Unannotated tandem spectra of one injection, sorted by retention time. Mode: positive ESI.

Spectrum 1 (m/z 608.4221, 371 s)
339.270 (4), 357.282 (100), 358.285 (28), 359.288 (4), 413.238 (5), 431.250 (20), 432.251 (5), 447.245 (6), 449.259 (44), 450.262 (13), 467.269 (15), 468.274 (5)

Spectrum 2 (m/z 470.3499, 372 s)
85.034 (29), 95.091 (5), 107.091 (4), 121.106 (12), 135.122 (10), 144.107 (11), 147.122 (6), 149.136 (6), 259.209 (7), 277.220 (32), 278.223 (7), 361.240 (7), 379.250 (10), 470.350 (100)

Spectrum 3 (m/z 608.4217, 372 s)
339.272 (4), 357.282 (100), 358.285 (28), 359.288 (4), 413.238 (4), 431.249 (22), 432.252 (7), 447.243 (8), 449.259 (45), 450.263 (13), 467.270 (16)

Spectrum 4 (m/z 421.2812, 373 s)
95.092 (8), 107.090 (16), 119.090 (13), 135.123 (13), 147.121 (8), 149.101 (100), 149.136 (8), 151.082 (8), 161.138 (10), 189.131 (8), 203.147 (9), 357.281 (21), 358.286 (7), 411.196 (12)

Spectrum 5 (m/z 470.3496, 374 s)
85.034 (41), 121.106 (13), 133.106 (8), 135.122 (15), 144.106 (11), 147.122 (9), 149.137 (7), 161.137 (6), 259.208 (10), 277.220 (37), 278.223 (9), 361.240 (9), 379.250 (10), 470.350 (100)

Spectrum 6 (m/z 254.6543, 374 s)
81.076 (41), 93.076 (45), 95.091 (44), 105.075 (37), 107.090 (67), 109.106 (47), 130.052 (43), 170.083 (65), 177.090 (50), 184.098 (41), 203.062 (41), 216.131 (38), 217.080 (42), 225.136 (100)

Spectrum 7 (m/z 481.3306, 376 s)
149.101 (4), 271.184 (3), 306.281 (18), 307.284 (7), 313.215 (2), 341.209 (2), 357.280 (2), 397.275 (12), 398.275 (3), 432.250 (4), 437.264 (8), 450.265 (4), 479.279 (3), 481.331 (100)

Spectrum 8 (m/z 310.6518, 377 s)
123.049 (29), 145.105 (16), 184.010 (16), 186.027 (25), 202.021 (28), 204.037 (16), 220.031 (26), 222.046 (19), 230.016 (36), 238.042 (32), 240.057 (19), 248.027 (71), 266.037 (100), 267.040 (12)

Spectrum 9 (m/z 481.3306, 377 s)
149.101 (9), 271.183 (3), 306.281 (20), 307.288 (7), 397.273 (8), 414.240 (3), 432.251 (7), 437.267 (18), 438.265 (4), 449.263 (4), 450.261 (10), 468.271 (4), 479.282 (7), 481.331 (100)

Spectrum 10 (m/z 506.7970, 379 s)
151.080 (21), 230.017 (22), 248.026 (66), 266.036 (90), 311.154 (12), 355.266 (100), 356.270 (31), 357.282 (59), 358.288 (17), 429.231 (13), 431.247 (16), 447.242 (17), 449.261 (33), 465.257 (15)

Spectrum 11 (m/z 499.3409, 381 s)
357.280 (4), 397.256 (4), 433.281 (4), 461.292 (11), 461.792 (8), 479.311 (5), 496.311 (4), 497.314 (74), 497.803 (23), 499.341 (100)

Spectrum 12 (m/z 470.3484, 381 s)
85.034 (25), 107.090 (15), 121.107 (13), 135.122 (17), 144.106 (16), 147.122 (18), 149.139 (11), 277.220 (26), 379.252 (15), 431.251 (10), 449.261 (18), 467.315 (20), 468.320 (11), 470.350 (100)

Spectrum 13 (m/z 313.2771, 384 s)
81.076 (46), 83.092 (23), 93.075 (30), 95.091 (100), 97.107 (41), 107.090 (49), 109.107 (60), 119.089 (34), 121.107 (45), 133.106 (44), 135.121 (46), 147.122 (49), 149.137 (31), 266.037 (27)

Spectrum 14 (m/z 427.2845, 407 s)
85.034 (13), 149.101 (54), 159.123 (9), 175.115 (6), 189.131 (20), 203.145 (7), 337.205 (24), 338.214 (11), 355.219 (18), 356.221 (9), 424.345 (15), 425.292 (6), 425.349 (8), 427.285 (100)

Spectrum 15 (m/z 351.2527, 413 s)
121.037 (4), 147.123 (3), 149.140 (4), 158.096 (5), 167.037 (5), 177.105 (3), 193.120 (8), 197.050 (4), 229.080 (4), 332.230 (3), 335.188 (8), 337.208 (10), 349.238 (67), 351.254 (100)

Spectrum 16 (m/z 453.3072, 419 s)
109.106 (8), 123.049 (9), 137.065 (12), 151.079 (10), 161.139 (7), 165.096 (8), 191.108 (8), 201.169 (7), 317.252 (11), 318.253 (6), 337.214 (6), 397.272 (6), 451.355 (6), 453.305 (100)

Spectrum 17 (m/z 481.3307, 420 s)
104.113 (5), 125.006 (2), 165.096 (7), 184.077 (5), 187.039 (2), 224.096 (4), 231.137 (2), 240.102 (2), 317.248 (6), 355.221 (1), 445.283 (2), 479.271 (2), 479.311 (4), 481.330 (100)

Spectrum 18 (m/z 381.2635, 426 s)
93.074 (4), 147.119 (4), 159.123 (4), 161.141 (5), 255.213 (6), 319.198 (6), 335.191 (7), 337.203 (26), 338.208 (6), 353.205 (9), 355.219 (14), 365.323 (4), 371.208 (5), 381.265 (100)

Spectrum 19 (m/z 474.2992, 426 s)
105.075 (4), 109.108 (4), 139.028 (5), 152.036 (4), 165.098 (8), 191.111 (3), 194.109 (4), 230.122 (6), 429.282 (4), 430.301 (7), 438.291 (29), 438.793 (21), 439.290 (6), 474.301 (100)

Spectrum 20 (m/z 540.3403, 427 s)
87.049 (1), 103.044 (1), 117.095 (2), 131.075 (2), 132.107 (1), 233.182 (1), 361.184 (1), 419.226 (2), 442.487 (1), 504.330 (7), 504.832 (4), 511.336 (3), 511.835 (1), 540.341 (100)

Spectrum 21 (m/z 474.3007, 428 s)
109.106 (4), 123.119 (3), 135.123 (5), 139.028 (3), 149.100 (4), 165.095 (8), 189.131 (3), 201.007 (3), 201.100 (7), 430.298 (4), 438.291 (35), 438.793 (29), 439.295 (7), 474.301 (100)

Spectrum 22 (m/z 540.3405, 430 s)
117.096 (4), 131.077 (2), 132.107 (2), 361.185 (3), 497.364 (17), 498.366 (5), 504.325 (5), 504.838 (4), 511.342 (4), 511.836 (2), 535.315 (3), 537.340 (4), 538.293 (3), 540.339 (100)

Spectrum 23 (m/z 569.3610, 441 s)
117.096 (2), 131.073 (2), 165.095 (7), 175.137 (2), 331.216 (1), 361.185 (2), 419.226 (2), 477.271 (1), 533.351 (2), 533.855 (1), 535.315 (1), 540.359 (2), 540.859 (1), 569.360 (100)

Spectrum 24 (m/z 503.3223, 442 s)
103.081 (2), 131.074 (6), 181.086 (2), 201.097 (3), 230.120 (3), 389.252 (2), 459.328 (2), 467.309 (37), 467.813 (28), 468.316 (9), 469.318 (2), 500.380 (5), 501.342 (7), 503.321 (100)

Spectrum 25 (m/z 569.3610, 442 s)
87.049 (1), 103.045 (2), 117.095 (2), 165.096 (7), 175.139 (2), 303.146 (2), 361.184 (1), 419.230 (3), 477.271 (1), 533.351 (2), 533.851 (2), 540.363 (2), 540.860 (3), 569.361 (100)

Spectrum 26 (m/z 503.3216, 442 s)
117.097 (2), 131.075 (7), 201.100 (4), 259.141 (3), 385.215 (2), 467.311 (42), 467.813 (24), 468.309 (8), 500.383 (5), 501.354 (10), 503.320 (100)

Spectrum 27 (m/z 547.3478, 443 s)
103.044 (2), 115.079 (2), 117.096 (4), 175.138 (2), 375.200 (2), 487.286 (2), 505.326 (2), 511.334 (2), 511.843 (2), 518.346 (3), 518.849 (2), 523.332 (2), 545.344 (2), 547.349 (100)

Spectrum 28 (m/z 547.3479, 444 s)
117.096 (2), 131.075 (2), 175.136 (2), 375.197 (2), 389.251 (2), 433.244 (2), 491.289 (3), 505.321 (3), 511.835 (2), 518.350 (2), 518.850 (2), 523.332 (2), 545.351 (2), 547.350 (100)

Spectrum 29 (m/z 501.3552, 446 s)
131.075 (3), 201.101 (2), 230.119 (1), 467.311 (8), 467.813 (8), 468.303 (2), 498.364 (4), 499.333 (7), 499.378 (17), 501.355 (100)

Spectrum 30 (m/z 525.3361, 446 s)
104.111 (2), 117.061 (2), 117.093 (2), 125.004 (2), 184.078 (17), 341.309 (4), 355.222 (2), 371.243 (2), 389.214 (2), 447.259 (3), 489.325 (2), 496.330 (3), 496.839 (2), 525.335 (100)

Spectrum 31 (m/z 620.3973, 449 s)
117.095 (3), 131.075 (12), 133.091 (2), 321.247 (5), 353.208 (3), 357.263 (1), 371.212 (2), 477.991 (2), 540.014 (3), 584.386 (23), 584.891 (13), 585.392 (4), 617.389 (2), 620.396 (100)

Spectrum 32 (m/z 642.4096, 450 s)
103.083 (2), 117.097 (2), 131.075 (9), 165.095 (3), 175.139 (2), 233.178 (2), 343.224 (2), 469.373 (4), 606.395 (7), 606.896 (5), 607.408 (2), 613.405 (2), 614.421 (1), 642.410 (100)

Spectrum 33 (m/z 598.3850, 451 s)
103.080 (1), 117.097 (4), 131.075 (5), 175.138 (3), 233.179 (1), 279.235 (2), 309.242 (2), 477.270 (2), 562.372 (8), 562.877 (7), 563.378 (2), 569.876 (1), 595.378 (2), 598.382 (100)

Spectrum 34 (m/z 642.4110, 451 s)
99.086 (1), 117.095 (4), 131.075 (3), 165.098 (2), 175.138 (4), 186.125 (2), 313.206 (2), 469.366 (2), 606.391 (2), 606.903 (2), 607.406 (2), 613.407 (2), 640.435 (2), 642.409 (100)

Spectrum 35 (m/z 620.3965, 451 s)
103.044 (2), 117.096 (4), 131.076 (3), 175.138 (3), 233.181 (1), 333.242 (2), 405.215 (1), 521.300 (1), 540.009 (3), 584.383 (6), 584.886 (4), 585.392 (2), 591.393 (2), 620.396 (100)

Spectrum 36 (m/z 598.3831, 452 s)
103.045 (1), 117.096 (3), 131.075 (2), 175.136 (2), 233.181 (1), 361.183 (1), 419.227 (1), 477.272 (1), 562.372 (2), 562.870 (1), 563.380 (1), 569.380 (2), 569.890 (1), 598.383 (100)

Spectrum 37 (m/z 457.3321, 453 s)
107.091 (8), 123.119 (8), 135.121 (20), 137.064 (6), 137.102 (9), 149.104 (5), 149.138 (8), 161.137 (10), 165.095 (86), 166.098 (14), 455.246 (6), 455.329 (8), 457.329 (100)

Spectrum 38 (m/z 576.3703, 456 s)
87.050 (1), 103.045 (1), 117.095 (2), 157.129 (1), 175.137 (1), 217.198 (2), 235.212 (1), 253.220 (2), 371.242 (1), 375.199 (2), 433.245 (2), 547.366 (2), 549.328 (2), 576.370 (100)

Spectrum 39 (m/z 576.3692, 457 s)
99.086 (2), 103.044 (1), 117.096 (3), 175.137 (2), 233.182 (2), 235.209 (2), 253.218 (2), 313.199 (2), 375.198 (1), 433.241 (2), 491.290 (2), 547.368 (4), 547.865 (2), 576.368 (100)

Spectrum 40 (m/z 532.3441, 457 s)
103.079 (3), 131.076 (7), 389.251 (2), 447.289 (2), 496.331 (39), 496.832 (21), 497.329 (10), 519.324 (3), 529.322 (3), 532.343 (100)

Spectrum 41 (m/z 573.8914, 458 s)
103.042 (62), 117.095 (64), 125.099 (43), 157.108 (58), 175.136 (46), 177.116 (39), 219.214 (45), 226.088 (39), 375.202 (51), 433.246 (57), 547.372 (65), 547.861 (60), 549.329 (51), 570.391 (100)

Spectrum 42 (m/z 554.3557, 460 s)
117.059 (2), 117.095 (4), 131.076 (2), 175.136 (2), 313.202 (2), 331.177 (2), 389.216 (2), 389.250 (3), 447.257 (3), 505.298 (2), 518.341 (1), 525.353 (7), 525.855 (5), 554.355 (100)

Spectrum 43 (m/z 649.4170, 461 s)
87.051 (2), 103.080 (2), 117.095 (2), 131.075 (15), 132.077 (2), 157.126 (2), 189.117 (2), 327.179 (2), 613.404 (18), 613.845 (1), 613.909 (12), 614.412 (4), 647.405 (4), 649.414 (100)

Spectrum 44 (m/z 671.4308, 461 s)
103.079 (2), 108.090 (2), 117.097 (4), 131.075 (8), 175.137 (5), 189.118 (2), 233.179 (2), 279.237 (3), 389.249 (2), 635.419 (7), 635.918 (7), 636.425 (3), 642.441 (2), 671.429 (100)

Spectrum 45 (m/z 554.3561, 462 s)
175.137 (2), 255.162 (2), 331.216 (2), 389.216 (2), 447.251 (2), 505.293 (2), 525.348 (5), 525.854 (2), 526.355 (2), 551.368 (1), 554.356 (100)

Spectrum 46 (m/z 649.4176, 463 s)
117.096 (4), 131.076 (7), 175.138 (3), 233.180 (2), 335.259 (23), 336.263 (5), 371.225 (1), 613.411 (12), 613.910 (4), 614.405 (2), 620.425 (2), 646.418 (1), 647.407 (2), 649.416 (100)

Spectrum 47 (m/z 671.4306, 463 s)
99.086 (1), 103.044 (2), 108.090 (2), 117.096 (6), 131.077 (2), 157.127 (2), 175.137 (4), 233.177 (3), 449.249 (1), 507.275 (2), 635.420 (4), 635.935 (2), 642.424 (2), 671.430 (100)

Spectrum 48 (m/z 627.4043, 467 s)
103.044 (2), 117.096 (4), 175.137 (3), 233.179 (2), 313.198 (1), 331.214 (1), 361.184 (1), 389.257 (1), 419.226 (2), 477.268 (1), 535.314 (1), 593.354 (2), 598.402 (2), 627.404 (100)

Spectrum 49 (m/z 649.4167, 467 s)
103.044 (3), 117.096 (6), 157.123 (2), 175.138 (5), 233.178 (2), 335.258 (4), 347.169 (2), 405.213 (2), 471.380 (3), 521.292 (2), 579.333 (2), 620.411 (2), 620.915 (2), 649.415 (100)

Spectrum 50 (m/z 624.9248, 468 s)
99.084 (9), 103.045 (9), 117.096 (18), 175.137 (17), 233.178 (11), 361.184 (12), 389.254 (10), 593.347 (12), 598.401 (15), 598.898 (10), 621.412 (17), 621.922 (13), 622.031 (100), 623.033 (17)

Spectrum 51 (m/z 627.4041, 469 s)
103.045 (2), 117.097 (4), 175.138 (2), 245.231 (6), 263.240 (10), 295.268 (7), 317.178 (3), 335.195 (3), 361.185 (2), 419.224 (2), 535.305 (2), 598.402 (2), 598.902 (3), 627.402 (100)

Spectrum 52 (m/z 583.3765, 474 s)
117.098 (4), 131.074 (1), 157.129 (1), 175.138 (1), 233.181 (1), 331.171 (2), 331.212 (1), 389.219 (2), 389.256 (2), 447.258 (1), 505.302 (1), 554.372 (4), 554.880 (2), 583.377 (100)

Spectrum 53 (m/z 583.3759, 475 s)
81.038 (1), 117.058 (2), 117.097 (3), 165.099 (1), 175.134 (1), 389.219 (2), 389.252 (2), 505.295 (2), 554.374 (6), 554.877 (2), 583.377 (100)

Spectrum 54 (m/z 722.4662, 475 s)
115.082 (3), 117.097 (4), 157.127 (2), 175.138 (5), 233.177 (2), 313.204 (2), 331.214 (2), 435.225 (2), 447.294 (2), 551.300 (2), 609.343 (2), 667.395 (2), 693.464 (2), 722.462 (100)

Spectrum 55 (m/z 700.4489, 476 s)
103.044 (2), 117.096 (6), 131.076 (3), 157.108 (2), 175.137 (5), 233.181 (2), 313.203 (2), 371.243 (2), 391.199 (2), 507.276 (2), 565.315 (2), 671.447 (2), 682.415 (2), 700.449 (100)

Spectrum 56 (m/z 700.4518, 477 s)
117.096 (7), 175.137 (4), 186.126 (2), 233.179 (2), 313.201 (2), 333.154 (2), 449.239 (2), 507.274 (2), 565.316 (2), 623.363 (2), 671.958 (1), 672.445 (2), 681.404 (2), 700.450 (100)

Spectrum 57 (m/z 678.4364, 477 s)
103.045 (2), 117.095 (5), 157.128 (2), 175.140 (3), 186.127 (1), 233.175 (2), 371.245 (1), 389.250 (2), 405.212 (1), 463.247 (2), 521.289 (1), 637.381 (1), 649.435 (2), 678.437 (100)

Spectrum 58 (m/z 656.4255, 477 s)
99.086 (1), 103.046 (2), 117.096 (6), 131.075 (2), 157.106 (2), 175.137 (4), 233.180 (2), 593.351 (2), 620.408 (3), 621.412 (2), 627.423 (2), 627.924 (2), 651.380 (2), 656.423 (100)

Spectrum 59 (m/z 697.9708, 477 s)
99.088 (17), 103.044 (15), 117.096 (60), 131.075 (19), 157.110 (16), 175.137 (45), 233.180 (17), 391.198 (17), 449.237 (17), 681.408 (18), 693.958 (14), 694.462 (100), 694.964 (38), 695.471 (14)

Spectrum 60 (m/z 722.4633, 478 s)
117.096 (8), 133.090 (2), 157.107 (2), 175.137 (6), 186.131 (2), 233.178 (4), 255.160 (2), 319.137 (2), 389.252 (4), 493.262 (2), 609.346 (2), 667.381 (2), 693.964 (2), 722.463 (100)

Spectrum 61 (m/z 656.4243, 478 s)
99.085 (2), 103.043 (2), 117.096 (6), 175.137 (3), 233.177 (2), 313.202 (2), 389.252 (2), 419.228 (2), 477.269 (2), 535.314 (2), 627.426 (2), 627.923 (2), 651.390 (3), 656.424 (100)

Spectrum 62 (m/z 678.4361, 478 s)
99.083 (1), 103.047 (1), 117.096 (6), 175.136 (2), 186.130 (2), 233.178 (3), 313.200 (2), 389.250 (2), 405.208 (2), 447.294 (1), 463.255 (2), 579.337 (2), 649.427 (2), 678.437 (100)

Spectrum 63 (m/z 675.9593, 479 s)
103.045 (28), 117.095 (48), 157.108 (19), 175.137 (44), 233.177 (23), 313.201 (26), 405.212 (26), 521.299 (29), 579.337 (24), 637.376 (35), 649.944 (18), 672.450 (100), 672.950 (34), 673.455 (23)

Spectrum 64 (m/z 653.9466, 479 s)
117.096 (81), 147.071 (47), 157.128 (34), 175.137 (100), 233.176 (45), 361.187 (37), 389.258 (33), 419.223 (38), 477.274 (34), 535.310 (37), 593.351 (43), 627.421 (38), 650.439 (58), 651.390 (46)

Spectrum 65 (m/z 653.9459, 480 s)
99.086 (29), 117.096 (100), 175.136 (66), 233.180 (50), 361.182 (32), 389.256 (35), 419.226 (30), 477.271 (28), 535.310 (33), 593.351 (37), 627.422 (36), 650.436 (65), 650.936 (42), 651.395 (61)

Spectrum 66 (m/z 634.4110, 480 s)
108.093 (2), 117.095 (4), 157.128 (2), 175.137 (4), 233.176 (2), 313.201 (2), 375.200 (2), 389.255 (2), 433.243 (2), 549.333 (2), 605.409 (3), 605.907 (2), 607.371 (2), 634.410 (100)

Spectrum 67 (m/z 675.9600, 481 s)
99.085 (12), 115.081 (15), 117.095 (28), 157.128 (9), 175.135 (20), 233.177 (14), 405.211 (14), 447.300 (9), 637.376 (13), 649.435 (11), 671.947 (16), 672.448 (100), 672.950 (42), 673.445 (22)

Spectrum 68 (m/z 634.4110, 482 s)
103.042 (2), 115.081 (2), 117.096 (5), 175.138 (2), 233.177 (1), 313.205 (2), 375.196 (2), 389.252 (2), 433.243 (2), 491.288 (2), 549.324 (2), 605.908 (2), 607.368 (2), 634.411 (100)

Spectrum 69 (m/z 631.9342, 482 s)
103.046 (29), 117.096 (55), 157.125 (30), 175.137 (78), 233.177 (31), 375.198 (57), 433.243 (44), 447.297 (30), 491.286 (46), 605.409 (47), 607.365 (58), 628.425 (100), 628.924 (54), 629.430 (47)

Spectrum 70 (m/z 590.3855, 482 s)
117.093 (3), 131.074 (13), 157.127 (3), 175.138 (3), 313.204 (3), 389.256 (3), 441.251 (3), 447.293 (4), 505.339 (3), 554.376 (30), 554.878 (19), 555.373 (7), 555.883 (6), 590.386 (100)

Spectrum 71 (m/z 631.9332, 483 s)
103.043 (22), 117.097 (28), 175.138 (19), 233.180 (17), 375.198 (18), 433.240 (22), 491.285 (21), 549.325 (19), 605.415 (25), 607.369 (15), 627.919 (14), 628.426 (100), 628.928 (43), 629.445 (13)

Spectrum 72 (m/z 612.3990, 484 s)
99.087 (2), 117.095 (3), 131.075 (2), 157.127 (2), 175.137 (3), 233.177 (3), 331.215 (2), 389.216 (2), 447.281 (2), 477.301 (2), 583.397 (5), 583.893 (3), 593.377 (2), 612.398 (100)

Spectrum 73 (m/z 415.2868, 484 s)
107.089 (6), 135.121 (8), 149.101 (100), 150.103 (7), 151.080 (48), 165.096 (7), 175.118 (6), 189.132 (32), 191.108 (18), 203.147 (7), 205.125 (10), 413.326 (38)

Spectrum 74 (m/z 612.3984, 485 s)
117.061 (2), 117.095 (3), 131.074 (1), 157.129 (1), 175.139 (1), 279.237 (1), 331.181 (1), 331.210 (1), 389.216 (1), 447.257 (3), 563.350 (1), 583.401 (3), 583.895 (2), 612.397 (100)

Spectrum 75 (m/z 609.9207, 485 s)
117.059 (28), 117.096 (49), 157.127 (31), 175.137 (56), 233.180 (31), 313.201 (29), 389.221 (65), 447.257 (29), 505.297 (45), 583.395 (100), 583.900 (37), 606.409 (51), 606.725 (35), 608.369 (25)

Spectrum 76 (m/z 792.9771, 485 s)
117.097 (12), 175.137 (9), 380.136 (9), 438.179 (17), 781.984 (60), 782.486 (52), 782.985 (34), 783.486 (14), 789.020 (28), 789.525 (39), 789.966 (11), 790.025 (22), 790.480 (9), 792.975 (100)

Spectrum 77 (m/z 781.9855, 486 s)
99.085 (21), 117.096 (45), 157.111 (24), 175.137 (48), 186.129 (22), 224.062 (24), 233.177 (26), 371.242 (22), 380.136 (30), 389.261 (27), 438.180 (39), 496.219 (45), 554.266 (21), 781.987 (100)

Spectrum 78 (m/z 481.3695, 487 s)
165.095 (14), 166.100 (4), 192.117 (4), 321.280 (15), 437.256 (4), 478.305 (4), 479.316 (83), 481.368 (100)

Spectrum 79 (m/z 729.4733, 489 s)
103.044 (3), 115.080 (2), 117.096 (6), 157.109 (2), 157.125 (3), 158.082 (2), 175.138 (8), 186.129 (2), 233.179 (4), 333.153 (2), 507.282 (2), 623.362 (2), 681.402 (3), 729.471 (100)

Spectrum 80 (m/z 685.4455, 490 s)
103.044 (2), 117.097 (5), 175.137 (4), 186.129 (2), 233.178 (3), 313.199 (1), 361.183 (2), 389.255 (2), 419.226 (3), 447.296 (2), 477.268 (2), 535.313 (2), 651.394 (2), 685.445 (100)

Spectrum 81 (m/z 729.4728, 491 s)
87.049 (2), 103.044 (2), 115.082 (2), 117.096 (9), 157.109 (3), 157.127 (4), 175.138 (7), 233.179 (4), 331.213 (3), 389.254 (3), 447.292 (3), 623.368 (3), 681.405 (3), 729.472 (100)

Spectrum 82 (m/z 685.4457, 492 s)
99.085 (2), 103.044 (2), 117.096 (5), 175.138 (5), 186.129 (2), 233.179 (3), 313.201 (2), 389.254 (3), 419.231 (4), 447.291 (2), 477.263 (2), 535.310 (2), 651.396 (2), 685.446 (100)

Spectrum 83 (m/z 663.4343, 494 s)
117.096 (4), 161.087 (2), 175.137 (4), 233.176 (2), 313.201 (2), 375.202 (2), 389.252 (3), 447.293 (2), 491.282 (2), 549.325 (2), 607.365 (2), 634.427 (3), 661.458 (2), 663.433 (100)

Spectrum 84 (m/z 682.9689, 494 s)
103.044 (16), 117.097 (34), 157.127 (14), 175.136 (13), 233.178 (17), 477.268 (9), 535.311 (13), 651.393 (11), 656.441 (9), 678.969 (11), 679.459 (100), 679.965 (51), 680.467 (21), 681.460 (10)

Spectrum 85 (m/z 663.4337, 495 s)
103.045 (2), 117.096 (4), 131.075 (2), 157.109 (3), 175.137 (3), 389.247 (2), 433.248 (3), 491.303 (2), 505.331 (2), 549.330 (3), 607.369 (3), 660.430 (2), 661.468 (3), 663.432 (100)

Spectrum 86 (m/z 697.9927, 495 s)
99.085 (37), 115.083 (36), 117.095 (100), 131.076 (76), 175.137 (96), 186.133 (29), 233.179 (32), 331.211 (29), 389.263 (37), 623.398 (40), 663.430 (60), 663.939 (42), 695.420 (31), 696.436 (72)

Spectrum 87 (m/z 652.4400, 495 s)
99.085 (22), 103.044 (21), 117.096 (24), 157.125 (25), 175.136 (46), 337.275 (100), 338.277 (22), 433.237 (21), 619.400 (17), 648.911 (17), 649.405 (43), 649.908 (16), 650.414 (52), 650.745 (19)

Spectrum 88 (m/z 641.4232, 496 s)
99.085 (2), 117.097 (4), 157.122 (2), 175.137 (3), 233.178 (2), 389.219 (2), 447.277 (3), 505.299 (1), 581.380 (2), 605.421 (2), 612.416 (3), 612.915 (3), 621.385 (2), 641.419 (100)

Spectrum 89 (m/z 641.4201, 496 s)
117.097 (8), 157.109 (2), 175.137 (4), 186.129 (2), 233.177 (2), 313.199 (2), 389.221 (2), 447.254 (3), 505.305 (3), 563.340 (3), 612.412 (5), 612.919 (3), 613.413 (2), 641.419 (100)

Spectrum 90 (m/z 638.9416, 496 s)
117.060 (43), 117.097 (84), 175.140 (87), 233.176 (46), 331.206 (47), 389.252 (59), 447.258 (62), 505.309 (46), 581.380 (41), 612.419 (100), 635.427 (63), 635.743 (44), 636.076 (46), 636.403 (41)

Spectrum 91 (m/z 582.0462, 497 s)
115.080 (7), 117.096 (21), 133.088 (7), 157.130 (7), 175.137 (17), 331.214 (8), 389.254 (9), 447.297 (13), 455.778 (7), 505.338 (14), 539.303 (13), 563.370 (5), 580.364 (10), 582.042 (100)

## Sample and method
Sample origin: Mus musculus
MS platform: impact
Study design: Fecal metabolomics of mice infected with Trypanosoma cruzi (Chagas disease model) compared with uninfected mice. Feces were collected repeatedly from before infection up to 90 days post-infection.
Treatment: Trypanosoma cruzi infection (CL+Luc)
Latitude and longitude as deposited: 32.84 N, 117.26 W
Health: Chagas disease (infected)
Infection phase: post
Method: LC-MS C18 positive ESI, maXis Impact
Time: day 24 post-infection
Extract: 50% methanol
Material: feces
MassIVE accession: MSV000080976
